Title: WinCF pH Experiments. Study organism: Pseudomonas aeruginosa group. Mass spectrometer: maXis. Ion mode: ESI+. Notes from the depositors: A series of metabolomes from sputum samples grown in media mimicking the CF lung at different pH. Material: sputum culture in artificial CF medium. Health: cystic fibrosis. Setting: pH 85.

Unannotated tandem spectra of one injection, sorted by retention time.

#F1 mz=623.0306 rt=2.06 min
189.970:14 287.951:14 290.917:19 334.946:19 455.984:20 540.011:58 558.011:33 593.202:14 621.024:18 623.037:100

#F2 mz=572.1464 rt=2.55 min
152.056:100 153.038:22 154.048:13 185.084:13 240.135:14 257.140:13 329.165:15 431.192:15 452.664:14 528.273:13

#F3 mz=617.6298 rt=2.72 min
112.048:100 127.085:39 136.065:39 188.111:41 226.151:41 324.124:56 329.161:40 420.115:48 491.249:47 597.654:44

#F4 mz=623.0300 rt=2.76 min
102.059:39 178.056:25 286.134:37 356.168:24 433.300:27 457.214:31 477.969:32 540.012:85 557.176:26 623.026:100

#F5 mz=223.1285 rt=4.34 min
105.069:13 118.923:11 119.088:12 151.072:12 162.011:12 171.052:18 179.059:100 180.053:11 180.071:15 207.053:32

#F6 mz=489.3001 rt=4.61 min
113.072:56 173.083:59 197.976:57 205.146:51 268.160:59 268.889:53 413.278:62 451.151:49 470.286:87 489.299:100

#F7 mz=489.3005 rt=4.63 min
137.011:31 216.026:28 230.899:29 338.974:29 386.193:27 413.261:38 470.287:31 471.289:62 487.310:31 489.297:100

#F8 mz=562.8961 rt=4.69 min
155.093:16 223.148:16 319.246:19 337.253:18 412.284:44 421.228:18 488.308:16 504.263:100 505.271:24 522.273:26

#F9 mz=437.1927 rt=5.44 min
202.046:9 256.124:9 303.119:10 304.118:11 336.913:10 355.317:9 391.017:9 392.186:9 410.692:11 437.195:100

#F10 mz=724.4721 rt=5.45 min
217.059:9 233.820:9 300.047:9 310.273:10 321.151:10 436.192:10 437.192:100 438.195:34 439.200:11 456.173:8

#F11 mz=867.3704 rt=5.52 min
173.120:10 244.267:9 245.074:10 249.108:9 452.970:11 453.168:100 454.178:30 455.177:22 587.056:9 601.096:9

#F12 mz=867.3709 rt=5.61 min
338.225:4 411.845:3 437.180:4 452.153:4 453.169:100 453.243:4 454.171:41 455.171:14

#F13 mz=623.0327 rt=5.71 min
309.210:32 310.128:34 311.125:32 337.113:99 338.100:32 430.986:32 477.985:36 508.027:33 540.004:75 623.036:100

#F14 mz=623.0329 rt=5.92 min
191.106:24 232.021:27 279.225:26 289.942:24 322.206:24 337.110:24 355.317:28 475.148:23 540.000:70 623.039:100

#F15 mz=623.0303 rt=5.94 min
322.267:28 337.246:23 415.978:41 453.177:26 477.976:27 479.374:27 540.016:60 558.012:27 567.277:29 623.031:100

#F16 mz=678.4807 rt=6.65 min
133.086:79 177.111:27 184.075:100 185.077:14 211.857:14 217.132:14 221.139:15 247.208:21 291.235:31 536.504:15

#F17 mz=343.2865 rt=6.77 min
163.072:25 174.990:16 184.071:33 195.136:16 234.072:19 252.277:16 264.269:100 286.308:21 305.242:17 306.259:24

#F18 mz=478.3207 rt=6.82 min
141.146:9 155.006:11 221.122:7 310.310:14 329.197:11 339.297:8 341.304:100 342.688:7 395.416:8 478.319:94

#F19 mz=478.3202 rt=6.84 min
123.121:8 264.261:10 273.146:7 304.206:6 307.143:8 329.215:6 341.303:22 394.187:6 476.288:6 478.320:100

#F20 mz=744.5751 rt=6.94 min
144.066:6 164.005:6 183.115:6 184.075:100 185.073:7 509.928:6 599.022:6 603.546:13 605.549:16 634.611:6

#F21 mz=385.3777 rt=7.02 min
105.067:12 113.111:10 118.086:13 177.110:11 202.140:11 242.071:10 324.325:100 324.385:12 325.331:26 337.264:13

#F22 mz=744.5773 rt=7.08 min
95.084:5 133.087:5 184.073:100 185.075:11 266.265:5 339.292:6 601.539:6 603.532:13 604.532:14 605.560:13

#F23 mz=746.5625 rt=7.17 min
133.086:26 146.980:6 177.110:14 183.210:6 184.073:100 221.136:4 227.240:7 271.262:6 603.534:10 605.549:5

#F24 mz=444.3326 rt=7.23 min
129.140:45 184.071:43 208.135:38 286.234:43 305.192:40 317.308:47 331.256:43 358.276:58 410.776:39 444.332:100

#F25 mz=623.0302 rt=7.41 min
184.075:79 269.936:53 315.183:55 349.271:56 375.198:50 393.966:99 439.408:84 540.004:53 580.384:53 623.030:100

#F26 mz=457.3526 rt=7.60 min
116.107:13 162.949:12 182.197:15 188.071:12 216.991:16 325.232:11 325.311:38 341.309:11 415.982:13 457.352:100

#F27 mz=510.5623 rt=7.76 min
124.995:16 258.272:24 259.290:14 282.311:19 287.332:13 487.389:16 492.555:16 499.803:14 508.581:37 510.564:100

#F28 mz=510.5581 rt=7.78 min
151.055:16 254.282:45 255.287:18 258.275:20 265.151:13 282.302:14 286.310:18 339.230:17 508.593:21 510.562:100

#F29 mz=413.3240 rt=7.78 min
123.079:17 123.117:14 184.066:14 243.173:14 256.121:13 264.265:18 267.148:22 283.018:20 304.866:15 413.326:100

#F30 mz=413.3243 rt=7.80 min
121.099:16 135.121:13 164.924:13 169.981:16 184.074:25 185.065:14 241.123:17 251.236:13 352.360:13 413.324:100

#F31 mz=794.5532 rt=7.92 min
125.082:9 126.063:7 152.169:11 184.073:100 186.076:12 247.210:9 249.227:8 465.413:8 618.496:12 736.536:7

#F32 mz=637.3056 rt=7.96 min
237.997:10 337.028:10 357.250:7 393.085:21 525.182:19 526.184:14 581.246:100 582.249:20 583.243:9 637.310:18

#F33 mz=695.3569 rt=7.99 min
184.074:39 313.146:13 526.195:14 551.497:37 552.526:12 581.240:91 582.242:27 637.304:100 638.303:47 659.294:13

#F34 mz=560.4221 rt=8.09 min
120.965:53 141.087:30 153.090:28 185.136:28 198.155:27 223.039:26 323.221:35 343.300:42 385.921:26 560.428:100

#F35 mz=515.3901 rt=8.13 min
133.088:15 150.060:11 159.014:11 159.084:11 209.068:11 287.193:11 305.213:11 495.235:11 512.557:18 515.389:100

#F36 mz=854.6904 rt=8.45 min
86.100:11 184.074:100 185.074:10 204.086:9 353.165:8 573.418:8 580.535:8 599.536:8 798.604:8 854.698:11

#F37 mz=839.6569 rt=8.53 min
135.107:9 138.060:7 184.073:100 185.079:14 320.254:7 350.162:7 580.510:10 651.574:8 837.690:8 839.664:14

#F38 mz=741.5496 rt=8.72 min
164.002:8 184.073:100 185.073:14 308.294:9 558.481:15 572.472:6 603.534:9 605.589:7 682.478:6 683.483:12

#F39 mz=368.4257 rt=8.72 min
127.117:10 167.108:10 175.013:11 213.114:13 220.147:12 247.247:8 265.889:12 298.269:9 324.386:15 368.423:100

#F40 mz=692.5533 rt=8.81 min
97.103:10 184.075:100 185.081:19 187.066:12 294.290:14 347.281:11 550.496:16 551.499:27 551.541:13 602.578:14

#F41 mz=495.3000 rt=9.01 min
254.238:5 268.282:5 305.376:5 310.339:4 362.191:5 368.220:4 449.325:4 478.347:6 487.924:4 495.297:100

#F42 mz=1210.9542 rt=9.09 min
715.701:16 758.564:18 759.582:16 760.571:37 780.547:56 781.544:33 781.620:22 782.571:100 783.575:23 784.577:27

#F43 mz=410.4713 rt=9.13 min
109.101:6 132.099:6 137.129:7 158.187:7 184.072:19 264.264:11 337.223:9 353.954:6 369.376:6 410.470:100

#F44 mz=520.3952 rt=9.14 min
162.981:11 191.103:10 218.810:11 254.044:10 254.246:100 255.248:49 256.222:10 267.161:18 282.309:10 464.531:10

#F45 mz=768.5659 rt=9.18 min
146.981:10 164.009:9 184.073:100 185.074:9 625.522:11 627.545:9 628.538:9 723.503:6 756.549:5 766.505:8

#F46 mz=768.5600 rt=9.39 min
146.979:12 164.011:17 184.036:9 184.073:100 185.075:9 627.535:10 711.579:9 723.490:11 725.513:9 766.544:13

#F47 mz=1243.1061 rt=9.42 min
184.074:44 734.579:26 736.550:24 758.558:20 758.567:32 759.573:33 760.579:100 761.582:35 762.590:30 783.543:17

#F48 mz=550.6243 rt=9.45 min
153.087:14 177.165:15 185.132:15 282.276:22 490.362:16 492.534:22 510.575:13 535.505:14 547.390:13 550.626:100

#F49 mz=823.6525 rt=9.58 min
109.101:11 184.074:100 185.070:11 186.081:23 310.294:12 482.541:12 510.560:23 592.061:13 765.571:12 823.655:13

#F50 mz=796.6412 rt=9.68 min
184.080:100 264.283:18 454.489:14 517.444:15 522.634:19 590.629:15 620.611:19 782.592:15 782.667:14 794.640:15

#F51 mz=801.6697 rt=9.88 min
164.007:9 184.073:100 264.268:20 319.237:8 438.509:10 522.598:11 523.618:7 602.578:13 661.603:9 798.599:8

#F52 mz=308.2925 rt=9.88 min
97.046:16 109.105:12 111.105:11 118.075:12 121.101:11 191.128:15 203.124:13 279.132:11 306.273:11 308.295:100

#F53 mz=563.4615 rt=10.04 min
286.306:26 443.425:27 501.385:35 501.432:26 502.395:34 502.426:29 503.445:58 504.447:31 561.432:25 563.461:100

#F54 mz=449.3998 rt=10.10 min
112.086:86 121.103:86 165.129:94 176.092:89 256.310:85 285.130:100 377.375:94 395.272:86 447.274:97 449.406:87

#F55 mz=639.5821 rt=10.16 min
124.083:13 144.088:13 159.086:12 244.736:13 271.204:12 279.116:22 286.308:15 297.188:15 358.192:13 639.585:100

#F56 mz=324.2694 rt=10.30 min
105.071:12 112.018:10 125.096:9 160.116:15 161.058:10 163.149:10 175.145:8 270.172:8 322.303:9 324.272:100

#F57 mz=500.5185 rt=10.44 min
129.135:16 133.136:14 137.113:14 231.128:15 255.288:14 497.423:14 497.549:14 498.511:15 498.544:20 500.512:100

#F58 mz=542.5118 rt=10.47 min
124.089:4 282.315:12 283.264:25 283.317:15 284.269:7 286.308:6 287.313:8 521.577:14 539.593:100 540.594:34

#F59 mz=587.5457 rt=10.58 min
111.118:27 268.303:16 281.238:16 306.277:20 308.293:21 464.532:16 529.410:25 529.468:25 531.471:18 587.545:100

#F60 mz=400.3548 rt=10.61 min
106.068:14 120.987:9 165.167:8 169.155:9 200.119:12 243.068:8 260.047:9 277.061:9 311.283:9 400.358:100

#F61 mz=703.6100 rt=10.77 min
117.090:24 166.095:100 167.094:35 169.194:22 339.287:48 431.110:23 466.535:24 644.526:24 701.567:23 703.611:35

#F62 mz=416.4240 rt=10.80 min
109.105:17 172.117:12 194.983:17 255.154:12 291.768:19 307.234:13 357.200:15 370.252:13 386.201:11 416.422:100

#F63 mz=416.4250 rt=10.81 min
120.086:9 124.085:17 161.134:6 203.178:6 209.083:7 312.212:6 317.212:7 332.357:8 414.398:7 416.423:100

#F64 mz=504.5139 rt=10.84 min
89.932:14 124.093:14 192.107:15 196.975:14 322.309:15 445.404:16 501.530:23 502.471:22 502.513:24 504.514:100

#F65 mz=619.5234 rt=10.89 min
125.094:28 165.095:18 264.270:100 325.329:19 336.324:28 557.494:29 558.512:20 617.504:18 617.582:21 619.526:28

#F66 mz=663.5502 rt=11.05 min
495.338:90 496.344:30 551.409:100 551.484:9 552.413:35 553.422:16 607.478:66 608.480:30 609.484:10 663.557:9

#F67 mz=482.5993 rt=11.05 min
138.157:36 167.166:36 238.283:34 240.293:36 247.281:34 256.300:39 258.322:100 471.443:40 480.402:34 480.687:58

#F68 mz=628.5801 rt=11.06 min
133.106:12 166.117:13 288.240:10 311.328:11 424.229:10 560.579:72 560.710:9 561.588:100 562.585:21 562.691:14

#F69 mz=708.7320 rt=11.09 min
551.494:37 552.509:10 607.579:92 608.580:62 609.590:13 663.658:100 664.661:38 665.667:12 705.789:12 706.860:12

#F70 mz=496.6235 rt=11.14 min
124.112:84 156.135:78 184.082:85 258.318:85 272.295:77 361.407:100 463.896:90 464.071:76 478.570:85 493.512:76

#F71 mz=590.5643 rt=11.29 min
162.051:15 227.213:16 296.288:15 306.277:25 307.297:32 308.293:53 309.293:16 510.536:14 587.543:21 590.570:100

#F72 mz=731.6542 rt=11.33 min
124.089:18 143.006:19 153.083:21 184.073:100 275.261:18 671.504:22 672.635:53 674.643:18 729.625:29 731.660:33

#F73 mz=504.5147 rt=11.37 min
124.087:12 138.132:10 240.270:10 270.313:10 282.273:10 298.991:10 301.123:9 501.524:9 502.530:12 504.518:100

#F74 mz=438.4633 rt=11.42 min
163.085:11 165.005:9 165.115:10 186.183:9 214.218:11 245.123:13 312.327:21 326.343:13 393.217:9 438.464:100

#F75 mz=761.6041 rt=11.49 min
164.006:15 184.075:100 219.125:15 238.193:15 480.562:15 510.552:14 759.582:15 759.639:17 759.680:36 761.599:15

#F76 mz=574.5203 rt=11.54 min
124.086:12 217.113:8 268.257:8 311.296:11 313.305:10 443.701:8 571.597:8 572.522:12 572.537:8 574.523:100

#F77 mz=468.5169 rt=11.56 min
109.104:8 226.255:18 240.272:10 241.277:11 244.266:10 254.285:16 258.280:13 450.508:16 466.539:100 468.518:96

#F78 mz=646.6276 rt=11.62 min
124.088:8 252.266:17 264.267:100 265.265:10 282.278:17 539.587:8 643.579:8 643.612:9 646.620:9 646.636:12

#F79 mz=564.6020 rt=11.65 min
282.312:36 283.319:15 283.705:19 284.290:23 285.301:18 310.306:16 520.572:17 521.575:21 522.565:18 564.602:100

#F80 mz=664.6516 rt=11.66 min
154.067:12 221.011:13 263.233:11 264.266:100 282.274:13 292.289:12 337.276:11 646.634:21 661.584:12 662.641:12

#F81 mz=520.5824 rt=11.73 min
97.076:44 125.130:39 254.280:83 267.263:38 270.306:60 282.317:65 286.309:56 506.567:49 518.606:62 520.575:100

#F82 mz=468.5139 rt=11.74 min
226.251:16 230.248:17 240.267:21 244.266:18 254.284:37 268.297:17 286.315:11 450.499:25 466.534:63 468.514:100

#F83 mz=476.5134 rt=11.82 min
134.078:11 163.119:9 164.126:10 170.181:14 222.202:9 235.041:16 270.331:10 433.394:11 474.910:12 476.511:100

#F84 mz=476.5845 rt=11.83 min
107.070:100 109.122:99 133.016:78 155.176:78 167.185:74 193.131:93 275.340:74 362.304:90 372.351:79 385.401:82

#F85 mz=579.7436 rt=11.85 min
86.047:49 127.122:54 155.144:41 243.263:58 281.316:41 311.389:59 345.846:42 520.688:100 521.698:51 538.689:41

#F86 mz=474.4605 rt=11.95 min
111.085:63 124.082:65 135.003:78 222.189:76 299.171:62 389.189:69 448.489:62 459.372:65 472.432:100 474.460:63

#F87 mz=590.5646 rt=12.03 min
209.111:13 307.307:27 308.294:100 309.295:25 325.322:28 325.378:12 326.322:22 515.517:13 587.562:12 590.564:29

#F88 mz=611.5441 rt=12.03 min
111.042:8 145.081:9 220.950:10 225.046:9 275.234:8 411.232:11 494.554:12 499.407:8 522.559:9 611.546:100

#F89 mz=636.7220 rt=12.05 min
211.242:7 252.307:12 264.307:100 265.310:22 268.299:8 268.337:7 282.317:25 524.642:7 618.703:10 634.610:12

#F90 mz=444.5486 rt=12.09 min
135.109:100 139.134:70 141.161:84 143.033:89 164.037:87 200.193:86 220.987:86 227.242:68 279.153:72 442.508:71

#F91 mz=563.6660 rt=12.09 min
149.051:19 252.316:21 264.321:100 281.347:28 282.333:59 283.339:19 285.358:21 307.374:21 308.358:45 309.357:22

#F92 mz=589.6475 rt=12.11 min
293.188:6 295.699:5 307.352:22 308.338:100 309.340:15 319.319:5 325.365:34 326.373:12 586.626:8 587.616:8

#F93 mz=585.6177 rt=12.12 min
135.134:13 176.109:12 181.178:12 278.071:13 307.347:25 308.341:62 325.370:15 327.912:18 583.457:13 585.617:100

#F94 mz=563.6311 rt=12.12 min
252.303:40 264.306:100 281.336:22 282.319:79 283.320:23 284.334:18 299.357:18 308.341:44 309.341:17 325.370:17

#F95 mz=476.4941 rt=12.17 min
109.104:12 124.091:12 148.115:12 276.212:14 341.216:14 373.348:12 414.373:12 432.339:12 473.369:13 476.499:100

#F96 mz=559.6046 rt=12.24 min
172.126:11 265.090:14 287.037:12 299.346:18 303.240:13 331.313:14 411.782:12 500.416:13 557.572:16 559.603:100

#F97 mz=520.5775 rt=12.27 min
135.126:57 254.282:83 268.297:63 270.282:58 282.314:95 286.312:96 330.190:57 506.561:100 518.552:61 520.579:66

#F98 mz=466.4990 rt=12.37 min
116.105:13 144.140:13 166.098:14 226.252:27 230.247:14 240.260:15 266.280:13 313.343:14 332.175:14 466.503:100

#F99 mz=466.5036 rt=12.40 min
47.922:18 124.085:13 138.105:16 150.135:13 199.126:15 240.266:15 256.273:15 312.345:16 463.278:13 466.500:100

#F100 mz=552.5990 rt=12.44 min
254.276:46 255.282:24 256.264:27 268.298:38 282.315:100 284.286:22 482.533:21 492.548:68 550.596:36 552.605:62
